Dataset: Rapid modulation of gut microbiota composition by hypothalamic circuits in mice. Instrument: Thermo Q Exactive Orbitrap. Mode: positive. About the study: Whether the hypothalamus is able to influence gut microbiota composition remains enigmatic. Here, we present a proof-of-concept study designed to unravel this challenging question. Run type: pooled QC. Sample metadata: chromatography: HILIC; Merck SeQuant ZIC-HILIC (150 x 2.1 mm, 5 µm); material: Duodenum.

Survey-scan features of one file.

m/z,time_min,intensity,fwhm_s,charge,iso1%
171.076,7.61,6.9e4,62,-,-
92.037,7.61,6.1e4,101,-,-
195.088,7.61,5.7e4,98,-,-
406.295,7.61,5.6e4,62,-,-
318.227,7.61,5.6e4,13,-,-
222.149,7.61,5.4e4,78,-,-
521.511,7.61,4.7e4,65,-,-
81.049,7.61,4.6e4,45,-,-
90.094,7.61,4.4e4,29,-,-
166.097,7.61,4.1e4,71,-,-
540.375,7.61,4.1e4,13,-,-
210.124,7.61,4.1e4,29,-,-
138.066,7.61,4.0e4,68,-,-
142.097,7.61,3.7e4,23,-,-
116.071,7.66,1.2e6,75,-,-
60.045,7.66,8.5e5,33,-,-
86.096,7.66,8.5e5,16,-,-
362.209,7.66,4.7e5,13,1,18
67.042,7.66,4.1e5,26,-,-
221.095,7.66,3.7e5,16,-,-
60.081,7.66,3.1e5,29,-,-
304.102,7.66,2.9e5,13,-,-
142.026,7.66,2.4e5,13,-,-
81.042,7.66,1.4e5,45,-,-
173.092,7.66,1.1e5,71,-,-
128.071,7.66,1.1e5,65,-,-
124.076,7.66,1.0e5,78,-,-
83.069,7.66,9.7e4,20,-,-
152.107,7.66,9.5e4,20,-,-
330.191,7.66,9.3e4,16,-,-
514.359,7.66,7.4e4,16,-,-
162.076,7.66,6.9e4,52,-,-
127.050,7.66,6.5e4,111,-,-
178.061,7.66,6.3e4,55,-,-
154.097,7.66,5.1e4,75,-,-
170.118,7.66,4.3e4,65,-,-
185.092,7.66,3.6e4,91,-,-
73.076,7.72,7.8e5,13,-,-
342.238,7.72,7.1e5,13,1,18
318.181,7.72,6.0e5,10,-,-
